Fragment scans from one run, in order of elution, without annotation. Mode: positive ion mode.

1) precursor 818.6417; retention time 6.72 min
MZ	Relative intensity
184.0740	0.40
759.5169	0.01
760.5867	1.00

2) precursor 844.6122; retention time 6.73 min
MZ	Relative intensity
184.0745	0.17
761.5917	0.03
786.6027	1.00

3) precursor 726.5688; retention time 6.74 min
MZ	Relative intensity
263.2360	0.02
292.2997	0.03
337.2737	1.00
339.2946	0.03
388.2673	0.02
390.2761	0.49
460.2899	0.06
585.5222	0.87
708.5284	0.04
709.5173	0.02

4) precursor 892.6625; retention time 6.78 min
MZ	Relative intensity
184.0742	0.16
526.3120	0.24
608.3116	0.23
627.5320	0.12
652.5413	0.42
793.5546	0.29
810.5732	0.19
810.5917	0.13
832.5761	0.14
834.6022	1.00

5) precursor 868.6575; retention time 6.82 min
MZ	Relative intensity
184.0739	0.12
502.3272	0.01
810.5997	1.00
868.6571	0.14

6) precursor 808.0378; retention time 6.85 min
MZ	Relative intensity
146.9799	0.05
184.0740	0.92
185.0797	0.11
603.5276	0.14
625.5173	0.50
749.5102	0.63
786.6016	0.99
787.6019	1.00
787.6630	0.07
788.6044	0.36

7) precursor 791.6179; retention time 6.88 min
MZ	Relative intensity
164.0120	0.05
184.0725	0.10
185.0721	0.04
186.0796	0.03
606.5557	0.14
628.5347	0.05
650.5240	0.15
748.4897	0.13
788.6090	0.05
791.6152	1.00

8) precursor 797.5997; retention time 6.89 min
MZ	Relative intensity
184.0735	1.00
185.0757	0.12
608.5699	0.16
625.5171	0.06
628.5378	0.05
749.5075	0.08
786.5989	0.63

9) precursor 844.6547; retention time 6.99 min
MZ	Relative intensity
184.0739	0.13
604.5408	0.03
744.5898	0.01
745.5597	0.04
786.6024	1.00

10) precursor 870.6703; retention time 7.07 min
MZ	Relative intensity
184.0733	0.11
812.6181	1.00
870.6671	0.24

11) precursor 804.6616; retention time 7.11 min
MZ	Relative intensity
184.0740	0.16
226.0824	0.02
579.5330	0.08
621.4852	0.04
745.4734	0.04
746.6064	1.00
784.5697	0.01

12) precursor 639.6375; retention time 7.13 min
MZ	Relative intensity
88.1151	0.46
264.2712	0.39
283.2648	0.45
311.2975	0.76
312.2969	0.57
534.5219	0.86
534.5390	0.50
552.5254	0.28
552.5481	0.42
622.3125	1.00

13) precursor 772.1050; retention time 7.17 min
MZ	Relative intensity
184.0734	1.00
185.0773	0.12
503.3358	0.04
630.5562	0.13
722.5323	0.03
759.6240	0.08
762.5739	0.03
762.6025	0.12
763.6078	0.10
764.6351	0.04

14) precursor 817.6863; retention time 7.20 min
MZ	Relative intensity
184.0732	1.00
185.0761	0.08
632.5715	0.06
634.6038	0.12
758.5815	0.06
758.6046	0.19
759.5660	0.31
759.6302	0.72
761.5903	0.21
810.5916	0.06

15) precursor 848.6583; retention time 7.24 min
MZ	Relative intensity
184.0729	0.19
185.0758	0.02
186.0798	0.01
789.6216	0.07
790.6201	0.50
811.6874	0.01
848.6520	1.00

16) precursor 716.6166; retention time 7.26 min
MZ	Relative intensity
100.1135	0.28
322.2139	0.03
339.2867	0.10
378.2805	0.05
506.3585	0.07
507.3611	0.03
575.5046	0.03
575.5421	0.06
609.2631	0.03
716.6176	1.00

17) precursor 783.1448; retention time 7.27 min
MZ	Relative intensity
60.0842	0.02
184.0739	1.00
185.0778	0.04
599.4805	0.02
613.5736	0.03
641.5591	0.05
748.5826	0.02
760.5734	0.08
780.5355	0.02

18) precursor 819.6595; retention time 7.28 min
MZ	Relative intensity
184.0718	0.15
579.5330	1.00
634.5767	0.09
678.5485	0.05
720.5533	0.65
759.5049	0.22
760.5320	0.33
760.5942	0.07
761.5861	0.50
761.6571	0.11

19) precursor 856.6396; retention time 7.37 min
MZ	Relative intensity
184.0736	0.14
673.5164	0.01
739.6290	0.01
757.6191	0.01
796.5142	0.01
796.6415	0.01
797.5317	0.01
797.6288	0.01
798.6334	0.19
856.6431	1.00

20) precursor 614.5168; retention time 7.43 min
MZ	Relative intensity
83.0848	0.02
89.0590	0.01
100.1138	0.27
281.0158	0.06
369.3645	0.01
549.3320	0.02
579.3769	0.04
581.1295	0.01
597.4534	0.01
614.5178	1.00

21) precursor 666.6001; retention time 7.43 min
MZ	Relative intensity
100.1136	0.25
236.2382	0.08
237.2411	0.04
369.3494	0.07
531.5406	0.10
548.5302	0.09
549.5497	0.25
566.5503	0.05
567.5582	0.19
666.5967	1.00

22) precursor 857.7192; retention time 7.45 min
MZ	Relative intensity
184.0729	0.17
758.5735	0.04
797.6473	0.01
798.6370	0.03
799.6556	1.00

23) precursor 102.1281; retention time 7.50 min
MZ	Relative intensity
57.0728	0.01
58.0682	0.10
60.0479	0.41
60.0845	0.14
61.0681	0.01
72.0820	0.03
74.0990	0.07
84.0824	0.01
102.1297	1.00

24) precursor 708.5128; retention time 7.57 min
MZ	Relative intensity
383.1369	0.02
439.2052	0.04
495.2678	0.21
551.3300	0.28
607.3910	0.41
651.2399	0.01
663.4519	0.72
667.2134	0.01
667.2391	0.03
708.5115	1.00

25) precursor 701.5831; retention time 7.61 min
MZ	Relative intensity
59.0611	0.08
59.0681	0.03
184.0663	0.07
184.0767	0.46
303.2206	0.34
581.5269	0.36
655.6158	0.25
683.5868	0.97
701.5779	1.00

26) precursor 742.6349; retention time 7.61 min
MZ	Relative intensity
100.1163	0.10
184.0725	1.00
627.5553	0.19
683.5038	0.20
707.5131	0.33
742.6307	0.46
742.6453	0.21

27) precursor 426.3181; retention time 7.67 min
MZ	Relative intensity
100.1142	0.03
118.9234	0.02
162.9463	0.20
222.0201	0.08
264.2714	0.17
404.3301	0.02
411.3157	0.07
417.3081	0.13
417.3284	0.05
426.3207	1.00

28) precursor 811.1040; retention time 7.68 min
MZ	Relative intensity
184.0734	0.26
626.5801	0.13
627.5399	0.05
627.5923	0.59
750.5732	0.19
751.5800	1.00
751.6311	0.05
752.5844	0.10
786.5978	0.04
787.6773	0.08

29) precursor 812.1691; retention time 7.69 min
MZ	Relative intensity
184.0733	0.91
627.5898	0.18
750.5849	0.19
751.5775	0.22
752.6020	0.18
787.6691	0.63
788.6801	0.56
809.6556	0.85
810.6588	1.00
812.1633	0.92

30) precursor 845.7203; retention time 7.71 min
MZ	Relative intensity
184.0729	0.20
758.5757	0.01
787.5958	0.03
787.6700	1.00
845.7167	0.20

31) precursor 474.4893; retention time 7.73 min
MZ	Relative intensity
107.0706	0.19
275.2586	0.07
289.2771	0.09
343.1974	0.07
405.3116	0.21
413.8098	0.27
414.2707	0.09
414.3144	1.00
426.3223	0.07
444.8165	0.06

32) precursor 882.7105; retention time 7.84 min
MZ	Relative intensity
184.0742	0.10
464.3461	0.09
823.6445	0.01
824.6521	1.00
851.6375	0.01

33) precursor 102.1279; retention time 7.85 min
MZ	Relative intensity
53.0046	0.01
57.0723	0.01
58.0681	0.14
60.0477	0.48
60.0841	0.15
72.0839	0.03
74.0589	0.01
74.0989	0.09
84.0853	0.01
102.1299	1.00

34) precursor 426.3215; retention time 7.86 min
MZ	Relative intensity
83.0870	0.05
100.1137	0.36
162.9460	0.13
222.0204	0.04
240.0287	0.04
262.2485	0.05
262.2610	0.04
399.1553	0.05
417.3201	0.22
426.3190	1.00

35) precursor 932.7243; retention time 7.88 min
MZ	Relative intensity
184.0768	0.08
790.6055	0.04
791.6257	0.04
850.6925	0.21
872.5667	0.05
874.6700	1.00
874.7209	0.05
876.6832	0.07
902.6093	0.05
932.7328	0.20

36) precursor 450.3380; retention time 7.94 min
MZ	Relative intensity
59.0649	0.05
162.9445	0.04
264.2734	0.08
411.3236	0.13
420.3197	1.00

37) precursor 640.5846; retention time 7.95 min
MZ	Relative intensity
100.1115	0.02
266.2556	0.02
339.2920	0.30
340.2942	0.58
341.2978	0.40
604.5344	0.03
605.5421	1.00
622.5823	0.01
623.5558	0.09
640.5817	0.78

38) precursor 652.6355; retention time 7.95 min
MZ	Relative intensity
59.0619	0.09
177.1092	0.02
262.1119	0.03
535.5211	0.02
535.5603	0.06
553.5743	0.05
617.5565	0.05
634.6035	0.11
635.3748	0.05
652.6415	1.00

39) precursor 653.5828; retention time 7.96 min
MZ	Relative intensity
59.0639	0.28
618.5513	0.01
635.6202	0.07
653.5882	1.00

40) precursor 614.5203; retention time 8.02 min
MZ	Relative intensity
100.1124	0.29
281.0154	0.07
563.3380	0.05
563.3656	0.05
578.5237	0.04
579.3887	0.04
579.5118	0.08
579.5338	0.19
579.5663	0.04
614.5121	1.00

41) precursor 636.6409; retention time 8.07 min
MZ	Relative intensity
59.0635	0.09
264.2686	0.41
282.2760	0.11
337.2740	0.15
339.2912	0.17
537.5293	0.10
600.6030	0.08
601.5200	0.33
618.6148	1.00
636.6365	0.84

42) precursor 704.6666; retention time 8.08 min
MZ	Relative intensity
59.0637	0.11
184.0737	0.03
185.0775	0.01
262.2565	0.01
589.5552	0.01
605.6039	0.01
628.5846	0.01
628.6080	0.02
646.6149	0.02
704.6649	1.00

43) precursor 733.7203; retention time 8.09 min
MZ	Relative intensity
88.1133	0.20
184.0704	0.04
262.2546	0.08
314.2757	0.04
598.5740	0.04
610.5930	0.05
616.6063	0.10
628.6010	0.54
646.6090	0.25
733.7198	1.00

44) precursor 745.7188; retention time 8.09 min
MZ	Relative intensity
262.2533	0.14
264.2691	0.09
280.2647	0.02
282.2787	0.02
598.5977	0.02
610.5934	0.10
628.6035	1.00
646.6146	0.30
745.7141	0.24

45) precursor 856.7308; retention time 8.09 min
MZ	Relative intensity
59.0627	0.03
618.6228	0.06
676.6571	0.03
694.6792	0.04
761.4986	0.05
780.6724	0.11
791.5657	0.04
798.6844	0.04
838.7128	0.05
856.7349	1.00

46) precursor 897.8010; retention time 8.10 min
MZ	Relative intensity
264.2683	0.11
478.3575	0.03
600.6090	0.10
618.6189	0.44
636.6311	0.07
780.6724	1.00
798.6797	0.57
810.6089	0.03
837.6842	0.16
838.5803	0.03

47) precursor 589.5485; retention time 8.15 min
MZ	Relative intensity
59.0632	1.00
221.1154	0.04
370.3549	0.14
569.4188	0.04
571.5499	0.05
587.6542	0.04

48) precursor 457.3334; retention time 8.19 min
MZ	Relative intensity
162.9500	0.05
184.0819	0.08
264.2639	0.05
418.3257	0.09
427.3303	1.00
427.8370	0.27

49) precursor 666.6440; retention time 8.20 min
MZ	Relative intensity
59.0641	0.03
264.2626	0.03
318.3057	0.02
337.2803	0.03
369.3493	0.05
630.6125	0.06
631.5594	0.16
648.6264	0.30
649.5695	0.02
666.6395	1.00

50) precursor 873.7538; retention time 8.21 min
MZ	Relative intensity
184.0732	0.18
797.6871	0.01
815.6995	1.00
873.7516	0.14

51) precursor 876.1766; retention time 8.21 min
MZ	Relative intensity
184.0739	0.41
556.3464	0.10
778.6037	0.10
816.6285	0.12
817.7068	1.00
837.6797	0.46
838.6839	0.31
845.6627	0.14
846.1640	0.54
876.1730	0.97

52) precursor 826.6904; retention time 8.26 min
MZ	Relative intensity
184.0727	0.94
654.6039	0.05
654.6284	0.04
766.5076	0.03
767.5774	0.06
767.6164	0.03
768.5767	0.04
778.6100	0.32
815.7006	1.00
816.7094	0.03

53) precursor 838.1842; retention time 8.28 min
MZ	Relative intensity
614.6202	0.02
654.6154	0.64
655.6198	0.07
778.6047	1.00
779.6115	0.14
838.1819	0.13

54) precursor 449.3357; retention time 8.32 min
MZ	Relative intensity
59.0632	1.00
366.1705	0.11
449.3390	0.71

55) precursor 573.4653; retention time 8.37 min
MZ	Relative intensity
59.0623	0.12
59.0657	0.15
513.2277	0.20
573.4667	1.00

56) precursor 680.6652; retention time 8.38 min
MZ	Relative intensity
59.0631	0.15
100.1133	0.02
495.2683	0.03
551.3256	0.04
604.6081	0.04
607.3892	0.06
622.6131	0.02
662.6478	0.02
663.4532	0.17
680.6686	1.00

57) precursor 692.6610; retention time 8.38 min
MZ	Relative intensity
59.0582	0.06
100.1107	0.13
264.2755	0.05
282.2879	0.06
310.3129	0.03
369.3424	0.03
612.6259	0.04
630.6083	0.49
674.6381	0.26
692.6539	1.00

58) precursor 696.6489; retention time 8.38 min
MZ	Relative intensity
74.0976	0.06
100.1140	0.10
264.2661	0.03
369.3505	0.07
404.3205	0.04
579.5351	0.04
581.5411	1.00
605.6074	0.14
623.6174	0.11
696.6516	0.38

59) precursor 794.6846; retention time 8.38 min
MZ	Relative intensity
184.0735	0.18
264.2653	0.06
577.5062	0.02
653.5469	0.02
653.5671	0.02
670.6048	0.02
671.6194	0.02
735.4893	0.04
735.5265	0.07
794.6866	1.00

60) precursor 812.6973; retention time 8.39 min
MZ	Relative intensity
184.0726	0.33
185.0774	0.04
264.2693	0.18
614.6199	0.10
632.6323	0.40
650.6418	0.03
671.6342	0.15
708.5560	0.03
752.6099	0.07
794.6843	1.00

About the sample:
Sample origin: Homo sapiens
Study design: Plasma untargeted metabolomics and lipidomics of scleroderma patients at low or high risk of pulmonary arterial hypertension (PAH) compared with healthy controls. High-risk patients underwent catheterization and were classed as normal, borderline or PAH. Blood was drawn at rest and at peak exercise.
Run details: treatment: rest; method: reversed-phase LC-MS, positive mode, QTOF; material: plasma; clinical group: scleroderma, high risk, normal pulmonary pressures
Title: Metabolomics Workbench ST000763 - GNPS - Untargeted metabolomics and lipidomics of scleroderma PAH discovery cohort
